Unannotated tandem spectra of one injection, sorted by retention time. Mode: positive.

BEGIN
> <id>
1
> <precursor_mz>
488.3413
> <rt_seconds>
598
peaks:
148.131:72
166.987:72
175.061:65
181.044:65
216.928:88
223.137:100
226.949:91
264.126:70
269.076:70
313.217:61
351.201:81
353.271:63
378.218:65
413.274:61
429.285:53
430.298:65
431.194:67
444.255:63
449.259:53
450.305:65
458.285:74
472.402:82
477.338:75
477.846:81
485.344:54
485.780:77
END

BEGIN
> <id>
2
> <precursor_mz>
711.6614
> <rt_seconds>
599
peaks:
184.137:5
187.074:6
226.943:9
227.958:6
228.951:6
268.149:5
335.233:5
366.916:6
367.318:100
368.320:26
369.320:13
381.310:6
393.334:5
432.249:5
442.869:9
459.372:5
573.256:7
623.782:5
646.428:5
END

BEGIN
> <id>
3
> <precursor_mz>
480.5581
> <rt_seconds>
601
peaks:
111.115:68
179.113:63
225.160:73
242.286:93
261.065:100
332.261:64
341.357:73
358.307:86
360.304:77
367.310:73
368.326:45
370.309:66
371.159:63
373.202:88
381.287:59
397.045:66
397.160:66
433.001:70
435.307:68
437.028:70
437.349:64
443.342:64
478.191:73
478.485:66
END

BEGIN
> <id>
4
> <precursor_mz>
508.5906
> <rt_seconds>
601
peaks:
123.078:61
135.077:82
195.093:74
226.948:59
240.260:62
264.084:57
311.212:72
343.179:77
352.339:70
367.327:100
368.324:57
370.060:59
483.212:62
487.360:61
505.354:44
505.389:57
506.383:57
END

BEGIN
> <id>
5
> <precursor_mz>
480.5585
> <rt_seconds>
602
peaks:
231.996:52
242.284:43
256.294:65
263.199:65
278.893:72
293.167:54
330.172:66
359.315:65
367.315:100
382.297:53
403.036:69
411.347:91
446.113:71
477.388:65
478.355:85
478.490:52
478.547:90
END

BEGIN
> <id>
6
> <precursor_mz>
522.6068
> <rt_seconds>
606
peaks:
77.004:26
158.965:40
162.903:32
184.889:29
194.974:32
215.149:31
252.057:30
252.882:31
270.315:100
271.320:22
320.860:21
325.092:32
335.954:39
385.092:29
386.862:21
388.844:49
389.861:36
390.973:26
456.859:39
456.888:27
473.687:27
483.282:39
508.021:21
518.753:40
519.396:30
519.553:37
519.838:24
520.190:29
520.397:29
520.445:20
520.583:89
END

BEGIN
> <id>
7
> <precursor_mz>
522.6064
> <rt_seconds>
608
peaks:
98.102:25
182.894:36
184.893:36
253.880:32
270.311:100
271.312:29
309.207:45
312.354:32
317.908:43
320.867:51
362.908:32
386.898:27
388.846:92
421.328:27
426.302:31
450.698:39
455.338:37
474.003:28
488.318:25
489.321:34
510.327:30
514.761:37
519.382:26
520.351:36
520.458:27
520.585:73
521.025:25
END

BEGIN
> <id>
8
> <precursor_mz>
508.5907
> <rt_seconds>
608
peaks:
167.824:15
238.904:15
240.890:15
270.321:19
273.182:13
336.257:13
362.931:14
366.245:18
397.216:15
407.331:14
410.466:14
438.323:13
453.779:15
466.407:14
477.306:14
494.539:17
505.427:100
506.391:22
506.427:38
506.568:17
END

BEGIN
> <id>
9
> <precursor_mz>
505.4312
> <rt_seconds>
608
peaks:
123.115:43
149.946:36
184.887:100
185.891:46
231.067:41
270.318:48
326.288:41
345.203:37
367.312:77
391.359:37
407.304:49
457.182:41
462.256:44
467.359:46
487.232:40
501.223:37
503.296:49
503.427:52
END

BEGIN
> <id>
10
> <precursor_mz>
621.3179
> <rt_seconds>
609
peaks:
144.919:14
146.117:30
230.927:19
263.121:24
264.158:15
277.180:13
284.283:13
292.319:13
362.312:13
418.875:14
433.237:15
447.159:14
449.232:22
459.229:20
460.263:13
461.235:23
462.235:18
477.845:15
487.250:15
488.227:19
515.228:14
516.252:15
519.236:22
520.242:15
522.613:20
533.244:24
533.289:14
534.255:20
535.254:16
561.283:100
562.288:40
564.316:14
592.276:13
593.272:23
594.273:21
619.434:22
END

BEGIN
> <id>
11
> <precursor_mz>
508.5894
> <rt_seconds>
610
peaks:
226.251:32
226.950:32
231.145:32
291.075:27
306.899:30
331.166:26
441.269:37
445.477:30
446.340:23
465.298:32
474.297:29
492.535:50
505.341:26
505.418:100
506.355:29
506.426:72
506.505:25
END

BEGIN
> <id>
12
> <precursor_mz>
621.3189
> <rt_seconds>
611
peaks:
146.117:35
146.144:7
174.868:7
241.909:7
263.125:14
264.127:7
311.292:8
446.229:7
459.223:10
460.219:11
461.237:15
462.242:7
464.208:7
464.851:10
466.767:7
474.240:7
482.961:7
487.237:8
493.247:10
505.217:21
506.229:10
533.252:15
534.256:8
548.275:9
561.283:100
562.284:38
563.285:11
566.246:7
575.251:9
590.295:10
591.369:7
593.272:10
596.283:7
614.677:7
617.416:11
618.444:9
END

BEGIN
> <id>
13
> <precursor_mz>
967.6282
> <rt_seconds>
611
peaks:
117.052:4
158.962:3
169.071:4
226.952:4
228.965:4
284.920:4
294.852:3
320.883:5
323.224:4
376.874:5
397.036:5
417.258:5
465.216:5
479.412:4
491.537:3
492.539:7
492.659:4
493.348:6
493.550:4
494.564:88
495.298:100
495.565:40
496.299:35
496.564:10
497.308:4
497.570:6
503.881:4
513.299:4
566.962:4
609.005:4
634.874:4
667.278:4
692.831:4
899.835:4
948.698:4
965.687:4
END

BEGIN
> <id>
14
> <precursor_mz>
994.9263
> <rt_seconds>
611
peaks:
226.953:6
263.056:3
285.192:3
320.853:3
329.162:3
362.183:3
407.245:3
420.877:3
423.269:3
430.909:3
438.889:3
473.083:3
518.389:5
519.390:4
520.601:5
521.410:5
522.342:3
522.406:3
522.594:100
523.512:3
523.599:36
524.600:11
526.234:3
555.448:4
567.350:3
618.750:3
645.293:3
698.440:4
771.471:3
776.798:3
898.779:3
921.234:4
927.770:3
948.741:4
992.635:3
994.919:9
END

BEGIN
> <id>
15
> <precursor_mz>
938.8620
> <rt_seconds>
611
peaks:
158.962:7
183.122:5
184.883:5
207.138:6
226.953:11
227.953:8
289.735:5
299.164:6
362.918:5
366.122:5
405.087:5
411.308:6
466.532:100
467.008:5
467.534:41
468.530:8
469.540:8
479.281:5
488.871:5
496.301:7
498.894:6
503.305:6
508.592:5
522.600:7
571.301:6
592.844:6
653.270:5
692.923:5
696.380:6
726.446:5
804.844:6
836.936:6
872.922:5
909.528:5
935.643:6
936.946:7
END

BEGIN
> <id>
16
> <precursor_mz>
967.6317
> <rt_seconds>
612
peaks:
143.081:7
226.947:22
279.145:8
294.940:7
354.896:7
362.930:12
418.257:6
430.921:6
437.151:7
451.391:7
452.385:7
492.546:7
494.565:100
495.297:86
495.567:21
496.304:38
496.579:16
497.307:6
498.722:7
499.398:7
500.314:8
513.306:12
530.321:6
537.412:7
561.842:6
576.448:6
666.238:5
761.467:8
770.823:6
819.469:7
828.794:8
880.267:7
897.583:6
964.658:7
964.750:6
964.991:8
END

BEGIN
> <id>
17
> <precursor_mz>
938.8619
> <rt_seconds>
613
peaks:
171.125:11
184.156:7
190.022:9
200.951:7
226.951:22
228.963:9
362.923:17
387.227:10
451.366:7
459.248:8
459.299:12
465.853:7
466.531:100
467.536:50
468.519:5
498.893:8
545.373:8
579.352:7
582.859:7
601.354:9
634.867:8
634.905:12
738.287:9
750.980:7
805.970:8
934.508:8
934.587:5
938.873:9
END

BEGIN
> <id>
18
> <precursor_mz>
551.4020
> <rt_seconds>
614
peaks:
152.140:50
170.104:44
193.082:31
215.120:51
218.058:42
243.181:58
247.104:41
259.040:41
324.153:52
395.278:41
451.383:100
465.239:43
493.359:86
494.353:56
507.279:58
513.417:44
520.231:42
529.478:60
532.560:41
533.379:34
548.329:42
548.389:43
548.590:47
549.286:60
549.382:43
549.445:55
END

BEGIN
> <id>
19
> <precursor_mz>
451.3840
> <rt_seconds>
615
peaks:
139.113:90
186.024:100
221.161:92
270.121:98
280.180:71
338.347:88
339.337:69
385.267:82
385.306:96
402.980:69
414.274:63
448.348:51
449.362:80
END

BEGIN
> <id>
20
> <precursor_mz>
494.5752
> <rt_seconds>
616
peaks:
119.001:12
158.964:37
214.061:14
226.951:100
242.282:33
243.289:11
270.265:11
270.317:33
271.314:10
288.922:15
294.931:22
356.904:12
360.325:51
362.929:12
415.696:11
425.357:11
428.379:10
441.504:14
451.784:11
453.776:20
465.255:11
490.048:11
490.956:11
491.411:21
492.368:12
492.410:27
492.550:35
END

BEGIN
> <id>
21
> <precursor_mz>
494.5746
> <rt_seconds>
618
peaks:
144.135:23
158.971:23
168.100:21
215.082:21
226.953:72
240.266:21
242.281:24
260.779:24
260.879:24
270.316:51
301.182:21
317.376:23
324.342:26
360.321:36
361.306:22
362.921:36
363.799:24
374.876:28
382.304:25
425.372:37
427.280:21
428.746:22
450.341:28
453.766:22
454.784:21
489.819:26
491.399:26
491.450:25
492.505:18
492.546:100
END

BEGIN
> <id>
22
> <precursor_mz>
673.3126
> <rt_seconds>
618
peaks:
97.099:11
112.087:10
125.131:10
126.133:10
134.962:10
137.134:11
149.126:10
156.133:11
209.186:10
212.196:10
220.028:11
226.239:12
254.238:11
255.108:11
303.296:10
320.860:9
322.318:10
338.341:100
339.342:51
356.104:9
360.309:10
404.912:13
455.825:9
456.837:9
482.206:12
509.193:57
510.204:27
527.206:41
537.239:12
542.234:16
641.279:14
642.283:25
643.287:29
644.293:12
645.311:11
670.407:10
END

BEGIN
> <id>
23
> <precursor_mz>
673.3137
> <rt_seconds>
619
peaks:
109.100:9
150.974:10
158.963:18
219.093:11
225.216:11
284.830:10
321.307:11
322.313:13
333.278:12
338.340:100
339.347:11
346.176:10
352.911:14
362.915:16
437.714:12
466.441:10
503.229:9
504.440:10
509.185:17
510.206:12
511.208:10
525.943:14
527.212:11
540.798:11
540.909:11
543.219:19
569.254:10
570.446:11
599.266:10
602.294:10
628.259:13
641.268:13
642.281:28
643.284:49
657.316:9
671.697:10
END

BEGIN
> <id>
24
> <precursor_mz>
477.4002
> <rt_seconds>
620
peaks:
226.943:24
228.269:31
256.299:51
270.965:27
291.115:35
348.171:26
365.290:24
426.749:33
459.292:28
460.395:23
463.809:30
474.089:23
474.316:32
474.475:42
474.791:25
475.328:60
477.394:100
END

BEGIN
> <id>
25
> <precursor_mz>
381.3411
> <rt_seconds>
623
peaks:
121.101:73
158.963:90
223.014:100
226.949:65
243.932:76
287.864:92
323.851:76
324.847:92
379.239:73
END

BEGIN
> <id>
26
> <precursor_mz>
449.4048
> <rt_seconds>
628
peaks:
140.066:40
158.958:41
172.903:38
180.081:42
184.886:64
216.922:36
217.036:38
242.922:43
259.021:34
301.213:43
381.298:74
382.305:100
408.335:44
447.298:55
END

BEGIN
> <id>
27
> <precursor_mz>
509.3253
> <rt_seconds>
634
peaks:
170.864:69
174.902:82
226.944:74
240.250:89
245.049:57
259.309:82
284.296:66
308.886:61
318.781:66
363.791:64
371.174:100
451.898:82
471.088:67
506.570:66
507.580:64
END

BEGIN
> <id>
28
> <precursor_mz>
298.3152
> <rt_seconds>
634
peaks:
184.886:56
230.866:48
235.245:44
252.869:100
260.123:52
280.296:54
END

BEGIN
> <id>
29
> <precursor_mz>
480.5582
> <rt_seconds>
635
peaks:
140.960:88
226.970:65
242.278:67
254.282:63
327.335:65
366.896:61
367.327:65
441.299:100
464.513:90
END

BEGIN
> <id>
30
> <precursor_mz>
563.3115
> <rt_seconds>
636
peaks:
109.088:34
158.964:48
164.007:33
184.886:32
226.949:89
294.942:28
301.185:32
362.922:88
363.929:25
365.152:27
393.369:30
430.908:100
434.247:25
435.258:82
437.270:27
446.714:27
447.227:60
448.220:29
462.235:59
466.540:25
493.469:26
498.362:29
498.895:38
504.251:28
508.288:33
517.252:29
521.271:27
534.265:25
535.272:42
535.301:68
560.372:62
561.126:30
561.286:26
561.338:29
561.392:64
561.465:34
END

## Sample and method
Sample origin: Cyanobacteria
Acquired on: maXis
Preparation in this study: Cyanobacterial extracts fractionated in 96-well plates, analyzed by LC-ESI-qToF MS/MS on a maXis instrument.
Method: LC-ESI-qToF MS/MS, maXis
Project: Cyanobacteria
